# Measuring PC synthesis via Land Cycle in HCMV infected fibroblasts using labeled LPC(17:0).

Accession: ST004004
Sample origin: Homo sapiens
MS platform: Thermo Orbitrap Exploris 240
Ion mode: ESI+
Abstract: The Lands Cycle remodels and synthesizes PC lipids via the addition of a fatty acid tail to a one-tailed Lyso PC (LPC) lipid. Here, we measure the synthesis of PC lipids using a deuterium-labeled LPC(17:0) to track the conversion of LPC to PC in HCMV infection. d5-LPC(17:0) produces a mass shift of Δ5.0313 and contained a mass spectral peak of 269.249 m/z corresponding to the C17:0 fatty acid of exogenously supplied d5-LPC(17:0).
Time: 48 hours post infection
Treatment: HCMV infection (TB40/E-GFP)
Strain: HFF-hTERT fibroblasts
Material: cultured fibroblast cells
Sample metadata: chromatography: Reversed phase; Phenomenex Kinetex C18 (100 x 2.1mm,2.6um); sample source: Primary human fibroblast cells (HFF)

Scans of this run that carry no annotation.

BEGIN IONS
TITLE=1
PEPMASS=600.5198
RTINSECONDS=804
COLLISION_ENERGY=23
499.9036 71
310.2869 76
260.2352 66
251.2280 64
133.0861 100
93.0303 60
END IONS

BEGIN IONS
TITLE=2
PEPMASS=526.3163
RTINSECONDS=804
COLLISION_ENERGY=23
486.3127 25
441.2248 100
327.2007 76
321.1815 25
285.2420 25
256.7286 28
153.1201 23
123.0472 24
106.9948 25
END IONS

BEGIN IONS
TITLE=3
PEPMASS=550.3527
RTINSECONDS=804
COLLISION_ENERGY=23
451.8278 94
375.6153 95
219.6789 95
189.4374 90
123.1754 91
101.4695 89
93.1712 100
93.0233 85
77.3326 94
66.5965 93
END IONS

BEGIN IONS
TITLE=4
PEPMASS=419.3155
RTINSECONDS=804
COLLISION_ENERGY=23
396.3415 41
363.1730 100
75.9366 41
60.0107 42
END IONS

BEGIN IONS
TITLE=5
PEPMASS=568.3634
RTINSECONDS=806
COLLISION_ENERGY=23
555.0809 51
526.4280 54
483.2715 100
224.2498 53
202.0657 97
119.1406 61
END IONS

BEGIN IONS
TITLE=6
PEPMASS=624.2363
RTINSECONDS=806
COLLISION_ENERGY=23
539.9629 54
392.3658 60
376.7095 58
311.1594 59
295.1030 100
271.9180 53
258.8949 61
206.1312 53
170.8441 61
103.0814 65
END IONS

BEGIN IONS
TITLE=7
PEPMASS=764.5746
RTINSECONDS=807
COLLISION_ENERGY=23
663.4545 16
661.1610 5
632.7095 4
607.3923 15
208.8973 4
153.1941 5
102.1277 100
END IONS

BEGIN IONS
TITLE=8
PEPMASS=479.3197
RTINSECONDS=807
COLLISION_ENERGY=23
434.0959 86
428.9602 72
421.1591 100
397.9105 87
77.0387 76
END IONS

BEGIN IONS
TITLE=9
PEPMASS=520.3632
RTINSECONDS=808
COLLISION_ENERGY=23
166.3019 88
164.6508 84
142.7432 89
141.8668 88
94.9383 97
74.2198 94
63.5738 99
63.0324 89
57.2202 100
END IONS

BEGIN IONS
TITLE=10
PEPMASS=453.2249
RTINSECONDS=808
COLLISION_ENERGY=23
453.2241 100
148.0748 3
140.0931 3
127.1118 4
119.0700 4
109.1009 5
85.8632 3
83.9056 3
81.0699 6
57.0700 4
END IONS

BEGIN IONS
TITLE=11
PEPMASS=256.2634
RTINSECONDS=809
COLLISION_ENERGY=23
256.2633 100
256.1856 1
END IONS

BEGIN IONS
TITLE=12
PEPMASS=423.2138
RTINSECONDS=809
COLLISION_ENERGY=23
423.2140 100
391.4752 1
386.0519 1
133.0858 2
89.0593 2
79.8764 1
END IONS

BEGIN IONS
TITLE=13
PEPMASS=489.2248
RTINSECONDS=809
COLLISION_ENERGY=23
489.2253 100
433.2526 3
392.0186 1
387.6885 1
377.1884 1
202.0657 2
142.0025 1
END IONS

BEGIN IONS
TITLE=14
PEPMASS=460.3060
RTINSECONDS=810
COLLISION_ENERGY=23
200.2783 85
184.5347 88
165.1511 80
148.6121 92
112.1490 100
91.9101 91
58.7855 91
END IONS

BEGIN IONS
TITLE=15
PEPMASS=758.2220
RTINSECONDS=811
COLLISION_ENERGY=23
503.1070 46
429.0883 49
415.0370 34
359.0287 34
355.0694 40
299.0619 100
281.0507 29
239.0951 16
221.0849 16
149.0452 11
END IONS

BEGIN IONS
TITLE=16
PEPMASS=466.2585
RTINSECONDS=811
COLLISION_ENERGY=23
453.8723 65
321.7997 58
218.0526 59
202.0890 100
60.0370 69
END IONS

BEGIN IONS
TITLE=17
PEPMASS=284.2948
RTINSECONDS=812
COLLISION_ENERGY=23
284.2945 100
END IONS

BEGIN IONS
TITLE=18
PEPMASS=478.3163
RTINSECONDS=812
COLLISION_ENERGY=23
362.7760 88
339.8883 81
268.1427 80
265.9413 89
216.9232 100
183.9855 82
86.8762 88
64.0352 96
58.0823 91
54.0594 81
END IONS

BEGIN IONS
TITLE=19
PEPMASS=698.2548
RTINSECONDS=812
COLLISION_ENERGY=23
537.4871 28
509.4559 31
481.4272 21
397.3308 20
369.1213 24
310.7063 19
299.0617 20
295.1026 31
221.0844 37
102.1277 100
END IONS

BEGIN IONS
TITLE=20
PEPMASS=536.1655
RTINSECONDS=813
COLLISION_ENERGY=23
503.1080 29
415.0373 39
299.0616 100
281.0516 51
203.0709 20
175.9436 20
59.0421 21
END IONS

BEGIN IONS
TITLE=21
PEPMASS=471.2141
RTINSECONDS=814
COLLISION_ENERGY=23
471.2142 100
308.1337 3
279.0091 3
278.8078 3
237.1343 7
156.0256 3
105.0322 3
53.9258 3
END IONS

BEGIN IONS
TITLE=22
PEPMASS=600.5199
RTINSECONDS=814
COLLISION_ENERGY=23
499.4480 56
415.2534 100
78.8703 52
75.8859 56
END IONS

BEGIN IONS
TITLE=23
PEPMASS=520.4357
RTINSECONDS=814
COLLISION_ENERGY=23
299.0627 100
294.9671 97
284.7830 85
284.2092 87
275.3230 94
255.2122 93
242.2453 95
211.0577 89
143.1589 86
93.9038 97
END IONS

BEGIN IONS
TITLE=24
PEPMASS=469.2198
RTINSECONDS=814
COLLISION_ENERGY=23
469.2194 100
430.7476 3
427.1885 3
243.8037 3
129.9045 5
76.8922 3
END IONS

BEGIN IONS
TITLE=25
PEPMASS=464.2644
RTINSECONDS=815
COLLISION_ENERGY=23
457.8474 91
340.2525 100
328.4023 95
178.8803 90
82.9852 94
56.9828 87
END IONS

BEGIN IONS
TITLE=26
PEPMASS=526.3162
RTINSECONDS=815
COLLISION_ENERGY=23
441.2254 100
327.2014 40
133.0862 39
100.8715 29
86.0309 30
57.0750 26
END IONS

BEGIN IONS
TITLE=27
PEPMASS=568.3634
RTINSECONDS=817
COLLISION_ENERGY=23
488.2946 43
483.2719 100
364.9211 44
204.2359 40
194.8866 39
147.1891 50
END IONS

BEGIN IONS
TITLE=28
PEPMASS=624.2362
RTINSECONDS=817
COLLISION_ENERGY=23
431.8766 91
280.7314 100
271.9530 91
239.0951 88
99.9756 88
END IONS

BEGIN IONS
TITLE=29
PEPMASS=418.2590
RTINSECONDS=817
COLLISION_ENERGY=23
354.3865 81
264.1878 100
139.0096 85
98.9395 91
61.9212 82
END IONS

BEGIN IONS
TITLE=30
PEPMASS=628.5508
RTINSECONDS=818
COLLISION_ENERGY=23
415.2523 100
384.6780 72
320.3218 86
233.8373 75
124.0258 70
END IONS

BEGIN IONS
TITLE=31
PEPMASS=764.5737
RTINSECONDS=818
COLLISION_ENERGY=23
750.4714 4
663.4526 22
663.3928 4
607.3922 12
536.3033 4
467.3715 5
329.3716 3
102.1277 100
85.1014 4
END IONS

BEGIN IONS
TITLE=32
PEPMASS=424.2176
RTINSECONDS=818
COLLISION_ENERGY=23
424.2167 100
420.9034 4
202.0656 8
65.0957 3
END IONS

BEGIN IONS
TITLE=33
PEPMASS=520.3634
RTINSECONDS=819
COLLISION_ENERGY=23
182.0882 94
132.1077 98
131.1744 78
131.1665 100
56.0089 83
END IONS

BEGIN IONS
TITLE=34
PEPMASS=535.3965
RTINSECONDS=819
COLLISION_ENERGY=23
535.3965 100
381.1714 1
299.0621 3
281.0515 1
251.8150 1
80.9490 1
71.9322 1
70.0352 1
63.8995 1
END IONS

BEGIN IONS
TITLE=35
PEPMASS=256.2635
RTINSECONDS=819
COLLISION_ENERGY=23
256.2632 100
256.1857 1
END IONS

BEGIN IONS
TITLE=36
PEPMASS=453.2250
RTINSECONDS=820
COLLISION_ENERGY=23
453.2242 100
323.8584 3
183.1745 5
155.1423 8
124.1652 3
109.1014 4
95.0856 4
71.0855 4
57.0699 7
56.9246 3
END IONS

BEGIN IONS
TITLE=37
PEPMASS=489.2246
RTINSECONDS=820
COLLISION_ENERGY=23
489.2253 100
433.2518 1
377.1892 1
331.0582 1
276.1101 1
188.9920 1
129.1260 1
123.0500 1
97.9140 1
82.0610 1
END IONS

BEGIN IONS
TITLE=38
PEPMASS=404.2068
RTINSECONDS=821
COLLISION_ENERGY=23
332.1450 86
290.7315 93
259.9203 88
241.8011 84
202.1034 100
163.0953 86
153.9297 94
145.9233 82
99.1026 88
END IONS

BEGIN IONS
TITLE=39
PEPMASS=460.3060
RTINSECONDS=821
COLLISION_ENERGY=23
460.3041 100
251.7598 88
250.7483 80
248.3693 84
222.3041 81
157.5106 88
133.7217 88
123.7688 90
85.1466 92
58.4261 90
END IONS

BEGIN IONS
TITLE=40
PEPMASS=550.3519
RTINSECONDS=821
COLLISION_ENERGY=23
506.3410 100
413.2542 99
178.1230 99
133.9739 96
END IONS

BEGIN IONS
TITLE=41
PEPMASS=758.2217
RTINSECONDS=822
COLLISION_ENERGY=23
503.1075 52
429.0887 61
415.0370 40
359.0282 31
355.0706 42
299.0618 100
281.0513 31
239.0944 21
221.0848 14
167.0555 11
END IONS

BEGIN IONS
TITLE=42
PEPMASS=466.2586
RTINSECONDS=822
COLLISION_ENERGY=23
319.3255 100
195.0978 79
112.1333 83
92.9227 80
53.0638 80
END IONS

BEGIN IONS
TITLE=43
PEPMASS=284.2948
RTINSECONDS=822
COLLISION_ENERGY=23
284.2946 100
END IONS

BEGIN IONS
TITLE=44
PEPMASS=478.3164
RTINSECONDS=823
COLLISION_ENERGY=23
331.1921 89
310.7729 100
268.8379 88
265.8591 92
192.8436 99
143.0868 91
END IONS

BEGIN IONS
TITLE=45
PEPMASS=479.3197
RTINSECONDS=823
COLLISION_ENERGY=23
321.9936 100
157.4220 77
149.4104 90
86.0882 84
74.4862 82
73.6360 85
70.8780 89
60.6171 93
57.1146 86
END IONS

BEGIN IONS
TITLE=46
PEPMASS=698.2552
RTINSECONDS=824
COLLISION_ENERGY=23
649.5206 18
537.4869 41
509.4559 67
397.3313 25
369.1205 25
298.9102 17
295.1032 59
239.0956 41
221.0848 25
102.1276 100
END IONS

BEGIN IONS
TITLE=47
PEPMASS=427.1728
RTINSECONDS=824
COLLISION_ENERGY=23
427.1725 100
386.2755 2
335.0050 2
318.7795 2
184.8269 2
81.0299 2
END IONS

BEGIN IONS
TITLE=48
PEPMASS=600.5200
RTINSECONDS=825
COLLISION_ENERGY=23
492.4611 83
386.2869 100
225.2666 84
178.9155 88
115.9639 83
107.1422 87
89.0598 87
86.0408 74
END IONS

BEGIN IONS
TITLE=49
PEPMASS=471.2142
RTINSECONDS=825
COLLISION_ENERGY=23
471.2141 100
405.3222 5
335.8548 3
256.8897 3
237.1334 3
112.9556 2
END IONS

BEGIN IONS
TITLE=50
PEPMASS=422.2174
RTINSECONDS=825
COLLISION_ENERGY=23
271.8228 96
129.0669 91
101.9051 100
86.8651 82
58.9036 89
55.9835 97
END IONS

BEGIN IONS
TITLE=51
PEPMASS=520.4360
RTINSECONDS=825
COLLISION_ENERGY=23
368.2585 47
361.2038 46
203.9994 51
202.0655 100
166.1438 45
124.0658 48
115.1023 45
63.0791 43
END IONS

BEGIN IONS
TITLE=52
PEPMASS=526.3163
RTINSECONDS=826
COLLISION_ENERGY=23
487.1330 34
441.2239 100
437.5016 29
365.9540 30
327.2014 51
262.9097 30
145.0887 30
144.8939 29
89.0601 34
82.9210 33
END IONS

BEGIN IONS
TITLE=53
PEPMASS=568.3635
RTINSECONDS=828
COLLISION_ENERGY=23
483.2719 100
291.1729 40
276.8704 30
210.1369 32
119.0083 32
105.1140 33
END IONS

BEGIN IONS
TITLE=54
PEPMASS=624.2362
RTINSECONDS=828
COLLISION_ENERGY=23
429.3854 61
420.6873 61
295.1035 100
268.7473 66
239.0954 70
221.0838 60
206.8959 58
154.0908 69
115.1371 66
66.9928 71
END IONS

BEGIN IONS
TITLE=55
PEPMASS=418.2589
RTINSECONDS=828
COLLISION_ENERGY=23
418.2581 100
222.1295 72
161.0370 71
111.0717 71
95.8572 71
95.0381 79
52.9368 75
END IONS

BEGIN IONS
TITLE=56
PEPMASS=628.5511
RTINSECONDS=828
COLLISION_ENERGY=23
444.0298 67
317.7124 48
209.2359 43
202.0890 100
END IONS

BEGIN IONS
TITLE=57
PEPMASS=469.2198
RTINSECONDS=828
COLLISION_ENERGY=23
469.2190 100
358.0118 4
202.0599 5
121.1239 4
112.0172 3
105.9324 3
68.9158 3
63.0707 3
55.0091 3
END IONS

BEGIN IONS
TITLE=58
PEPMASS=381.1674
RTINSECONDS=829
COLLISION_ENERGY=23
381.1672 100
277.2404 1
END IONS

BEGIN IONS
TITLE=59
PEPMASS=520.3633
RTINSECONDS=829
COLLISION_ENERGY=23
475.3035 100
406.0724 100
322.8707 95
128.0831 89
END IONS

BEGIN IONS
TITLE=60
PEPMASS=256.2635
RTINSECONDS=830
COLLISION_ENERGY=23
256.2632 100
256.1860 1
END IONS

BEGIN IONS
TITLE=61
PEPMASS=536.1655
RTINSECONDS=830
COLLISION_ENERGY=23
488.8925 16
466.1945 20
415.0369 36
368.1114 21
335.6686 16
325.0584 16
299.0617 100
281.0514 27
200.9835 16
99.8844 14
END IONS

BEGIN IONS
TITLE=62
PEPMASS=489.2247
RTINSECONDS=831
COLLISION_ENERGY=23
489.2254 100
433.2495 2
411.1586 1
392.0288 1
377.1853 1
155.8716 1
66.9545 1
60.9606 1
END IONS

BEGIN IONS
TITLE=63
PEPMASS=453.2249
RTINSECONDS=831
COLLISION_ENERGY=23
453.2242 100
225.8003 3
183.1741 4
165.9927 4
155.1429 7
138.0800 4
120.8815 4
81.0699 9
71.0855 6
57.0700 5
END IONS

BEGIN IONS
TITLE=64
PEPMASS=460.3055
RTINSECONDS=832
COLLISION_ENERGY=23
239.2968 86
226.8733 84
118.8585 85
115.1024 81
114.0622 100
END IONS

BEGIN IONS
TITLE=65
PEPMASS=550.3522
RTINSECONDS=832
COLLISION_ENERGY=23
425.0107 93
396.7402 97
396.7035 100
319.3162 80
291.8004 75
259.0573 91
END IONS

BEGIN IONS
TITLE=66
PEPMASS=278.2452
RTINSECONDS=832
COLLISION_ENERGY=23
278.2456 100
149.0234 36
116.0361 14
END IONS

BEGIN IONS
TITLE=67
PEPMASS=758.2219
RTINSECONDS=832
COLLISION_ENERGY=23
503.1084 55
429.0888 64
415.0360 46
359.0290 29
355.0697 44
299.0620 100
281.0511 30
239.0949 19
221.0847 10
149.0451 10
END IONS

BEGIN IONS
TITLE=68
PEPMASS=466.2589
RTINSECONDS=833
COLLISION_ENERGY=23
354.0505 65
202.0658 100
198.0535 57
193.9817 58
155.8794 64
150.8612 52
END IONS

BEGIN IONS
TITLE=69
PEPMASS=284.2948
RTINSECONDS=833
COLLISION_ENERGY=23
284.2946 100
END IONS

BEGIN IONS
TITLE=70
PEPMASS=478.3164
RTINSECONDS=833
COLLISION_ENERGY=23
294.9570 100
203.0672 77
164.9650 92
164.0852 84
139.1179 90
76.0130 97
END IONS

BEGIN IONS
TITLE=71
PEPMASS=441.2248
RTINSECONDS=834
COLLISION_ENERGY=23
441.2917 8
441.2245 100
END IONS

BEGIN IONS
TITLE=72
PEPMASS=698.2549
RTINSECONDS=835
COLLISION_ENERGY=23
537.4886 36
509.4570 37
481.4259 26
397.3301 17
369.1224 42
295.1032 40
239.0948 31
225.0434 24
221.0844 25
102.1276 100
END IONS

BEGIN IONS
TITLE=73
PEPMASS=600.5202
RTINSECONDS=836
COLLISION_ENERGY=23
529.5674 100
341.7596 97
74.9539 79
END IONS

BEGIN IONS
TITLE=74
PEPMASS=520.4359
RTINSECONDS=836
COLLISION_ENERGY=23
445.1928 69
442.1595 60
378.4040 61
353.3275 71
233.7642 65
202.0656 100
103.0257 62
59.9794 56
END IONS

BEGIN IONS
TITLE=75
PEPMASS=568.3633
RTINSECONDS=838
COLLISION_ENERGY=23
483.2699 100
398.2669 35
290.7798 35
198.8661 40
194.9605 37
194.9489 35
84.8924 34
END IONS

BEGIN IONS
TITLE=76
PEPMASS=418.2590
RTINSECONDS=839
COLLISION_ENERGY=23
264.2400 86
258.2551 88
226.2079 100
182.2313 88
97.8838 81
END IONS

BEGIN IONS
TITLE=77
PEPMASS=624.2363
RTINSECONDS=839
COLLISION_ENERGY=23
557.7212 68
462.1012 72
250.0290 73
202.0656 100
200.0620 79
END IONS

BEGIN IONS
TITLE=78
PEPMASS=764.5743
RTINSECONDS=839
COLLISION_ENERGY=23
663.4532 31
607.3910 15
439.9565 6
411.6544 5
287.8429 5
252.2039 5
240.0102 6
198.1794 5
102.1277 100
END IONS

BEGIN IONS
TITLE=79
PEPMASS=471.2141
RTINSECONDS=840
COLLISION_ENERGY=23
471.2141 100
332.7887 3
285.8794 3
208.1544 3
62.0046 3
60.0877 3
END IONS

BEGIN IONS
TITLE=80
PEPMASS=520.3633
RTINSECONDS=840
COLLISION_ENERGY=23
294.2594 92
123.4524 91
66.4938 100
65.9314 84
63.4474 99
END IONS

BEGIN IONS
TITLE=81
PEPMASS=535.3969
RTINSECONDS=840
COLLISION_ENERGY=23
535.3966 100
503.1068 2
496.5254 1
323.1411 1
299.0618 3
281.0517 1
163.8812 1
151.9920 1
131.8340 1
END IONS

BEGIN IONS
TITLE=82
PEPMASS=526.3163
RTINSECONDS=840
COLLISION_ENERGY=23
441.2242 100
429.7831 25
327.2013 59
212.2300 28
160.9717 25
133.0858 54
END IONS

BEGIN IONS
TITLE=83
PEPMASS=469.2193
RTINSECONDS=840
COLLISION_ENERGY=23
469.2193 100
333.6818 3
202.0891 6
150.1494 4
END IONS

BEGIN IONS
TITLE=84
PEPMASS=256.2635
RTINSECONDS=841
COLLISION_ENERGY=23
256.2632 100
END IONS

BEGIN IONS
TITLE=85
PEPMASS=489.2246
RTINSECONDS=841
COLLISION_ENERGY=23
489.2251 100
458.6957 1
433.2500 2
405.0131 1
377.1864 3
368.9547 1
312.7689 1
242.9064 1
155.9323 1
77.9528 1
END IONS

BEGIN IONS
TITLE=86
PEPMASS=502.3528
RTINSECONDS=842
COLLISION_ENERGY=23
464.1755 55
431.3862 48
430.4583 55
415.0341 62
299.0619 100
281.0517 57
204.2628 53
199.7963 48
138.8448 54
64.0696 47
END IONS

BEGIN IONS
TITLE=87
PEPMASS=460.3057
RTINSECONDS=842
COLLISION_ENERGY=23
460.3035 84
457.3319 100
440.9010 82
250.1043 92
199.8522 91
194.8199 84
112.0428 87
END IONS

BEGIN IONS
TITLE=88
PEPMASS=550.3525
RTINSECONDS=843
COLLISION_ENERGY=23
461.9885 92
456.9482 80
422.5100 84
382.9673 92
229.9859 97
144.8268 88
113.9241 100
84.9045 88
END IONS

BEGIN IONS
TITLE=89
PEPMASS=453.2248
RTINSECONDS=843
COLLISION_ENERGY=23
453.2242 100
256.2191 3
200.0623 3
183.1746 5
127.1114 5
107.1348 3
89.0593 3
88.9396 3
81.0698 7
END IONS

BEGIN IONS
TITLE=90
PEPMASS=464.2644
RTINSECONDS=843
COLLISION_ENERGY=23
423.7551 98
296.9757 89
265.1053 84
163.0305 85
88.1173 79
60.0061 100
54.0673 85
END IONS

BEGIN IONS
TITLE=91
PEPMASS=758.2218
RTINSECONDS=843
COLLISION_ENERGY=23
503.1073 50
429.0884 62
415.0363 43
359.0282 33
355.0699 36
299.0617 100
281.0508 33
239.0950 21
225.0431 10
221.0848 14
END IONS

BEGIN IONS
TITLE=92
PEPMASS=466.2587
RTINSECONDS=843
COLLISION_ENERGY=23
403.9366 66
381.1665 100
334.0884 74
99.8597 56
50.9010 60
END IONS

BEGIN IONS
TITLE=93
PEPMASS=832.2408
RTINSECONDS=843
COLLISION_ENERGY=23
707.7510 8
512.1093 8
429.0894 16
415.0366 10
355.0699 100
299.0619 30
281.0508 15
239.0961 10
221.0847 9
185.2319 8
END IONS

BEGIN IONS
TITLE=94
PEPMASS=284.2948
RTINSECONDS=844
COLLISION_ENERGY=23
284.2946 100
END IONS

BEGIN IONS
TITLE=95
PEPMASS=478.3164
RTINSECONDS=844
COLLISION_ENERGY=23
221.5132 94
163.0518 92
151.5177 91
144.2872 100
102.9692 89
97.2354 93
63.3713 90
END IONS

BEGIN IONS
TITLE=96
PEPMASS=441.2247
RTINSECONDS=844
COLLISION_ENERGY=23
441.2245 100
365.7229 1
END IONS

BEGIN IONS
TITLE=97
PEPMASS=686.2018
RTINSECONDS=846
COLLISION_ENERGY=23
431.0867 100
430.0902 43
429.0883 42
361.0245 12
360.0285 12
359.0281 23
357.0679 26
356.0710 19
355.0700 30
221.0839 14
END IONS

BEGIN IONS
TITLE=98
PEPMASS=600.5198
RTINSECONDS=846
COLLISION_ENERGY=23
549.4225 60
415.2528 100
273.1363 53
252.9483 62
212.7524 51
193.1519 55
89.0598 67
END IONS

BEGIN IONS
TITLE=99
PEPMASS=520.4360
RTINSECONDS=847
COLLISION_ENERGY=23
401.9464 98
397.0373 100
319.1798 96
81.9593 94
END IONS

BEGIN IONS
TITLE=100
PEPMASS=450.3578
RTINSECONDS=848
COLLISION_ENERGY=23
440.4861 93
377.7743 91
231.0919 100
186.1389 91
102.0333 91
73.1074 86
END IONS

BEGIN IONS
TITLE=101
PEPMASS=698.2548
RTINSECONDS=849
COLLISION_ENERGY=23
537.4861 31
509.4577 35
481.4243 21
467.6799 19
369.1203 33
295.1041 40
239.0946 30
102.1276 100
END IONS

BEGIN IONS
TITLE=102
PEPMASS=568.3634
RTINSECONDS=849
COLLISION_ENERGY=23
534.0151 37
483.2711 100
461.6657 31
233.9049 36
202.0890 70
190.7905 33
120.1552 35
102.9014 38
85.9786 39
END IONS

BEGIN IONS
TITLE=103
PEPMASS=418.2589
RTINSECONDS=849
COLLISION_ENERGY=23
418.2582 100
290.1258 69
279.7608 69
136.0857 63
89.9562 59
END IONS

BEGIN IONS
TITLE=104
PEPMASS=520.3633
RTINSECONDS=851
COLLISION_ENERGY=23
403.8074 87
403.7720 100
335.1129 87
199.9829 92
80.0122 96
END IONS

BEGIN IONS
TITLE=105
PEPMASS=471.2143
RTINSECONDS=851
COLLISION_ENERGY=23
471.2141 100
383.3811 3
175.8643 3
100.8958 3
72.9681 3
62.9821 2
END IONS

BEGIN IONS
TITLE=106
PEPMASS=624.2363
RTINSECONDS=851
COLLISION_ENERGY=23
513.0135 90
369.1193 100
226.1466 79
169.1196 75
115.1181 79
68.0764 88
END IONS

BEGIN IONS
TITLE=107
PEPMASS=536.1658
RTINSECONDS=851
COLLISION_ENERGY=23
503.1067 77
491.4576 29
415.0353 66
299.0625 100
281.0510 48
75.9737 26
60.0333 26
END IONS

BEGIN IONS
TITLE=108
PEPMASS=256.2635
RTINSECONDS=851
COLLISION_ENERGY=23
256.2633 100
256.1861 1
END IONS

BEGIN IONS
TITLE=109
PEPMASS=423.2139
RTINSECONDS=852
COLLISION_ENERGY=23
423.2139 100
400.2137 1
321.2975 1
286.1321 1
212.2134 1
133.0856 2
105.9760 1
89.0597 2
END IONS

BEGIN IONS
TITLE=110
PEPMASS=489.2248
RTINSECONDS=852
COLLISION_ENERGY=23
489.2251 100
433.2510 2
88.8871 1
END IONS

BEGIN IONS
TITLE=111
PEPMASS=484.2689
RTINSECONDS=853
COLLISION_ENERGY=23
484.2748 100
467.3569 19
399.1784 23
327.2849 6
327.2000 9
274.8939 6
133.0858 10
107.9667 10
89.0597 9
END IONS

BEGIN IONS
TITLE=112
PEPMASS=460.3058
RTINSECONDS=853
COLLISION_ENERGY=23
460.3038 100
287.7918 72
162.0844 80
145.1642 70
66.9898 69
63.9289 66
END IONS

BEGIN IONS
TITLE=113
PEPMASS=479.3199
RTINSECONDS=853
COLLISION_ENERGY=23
376.7812 100
181.1690 91
131.9299 93
98.0242 87
END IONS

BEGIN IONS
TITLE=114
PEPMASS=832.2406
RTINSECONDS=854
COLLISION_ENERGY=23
550.2247 10
503.1066 11
429.0880 21
415.0380 12
359.0292 18
355.0701 100
299.0626 35
281.0514 19
239.0957 24
221.0846 11
END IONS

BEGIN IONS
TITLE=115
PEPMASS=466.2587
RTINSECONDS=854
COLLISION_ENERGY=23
383.6971 81
381.1666 100
347.3058 77
109.8775 83
END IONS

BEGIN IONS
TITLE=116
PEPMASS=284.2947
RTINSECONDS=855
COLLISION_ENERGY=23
284.2945 100
END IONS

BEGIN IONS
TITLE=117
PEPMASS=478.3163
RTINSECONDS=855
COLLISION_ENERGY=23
298.6830 100
260.7923 86
215.7210 85
123.3356 90
110.9521 90
71.1979 86
60.3067 89
END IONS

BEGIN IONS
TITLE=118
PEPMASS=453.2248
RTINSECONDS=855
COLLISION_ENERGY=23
453.2246 100
337.6866 4
183.1742 4
155.1427 5
152.1224 4
112.0094 3
81.0698 9
80.9787 4
57.0698 6
END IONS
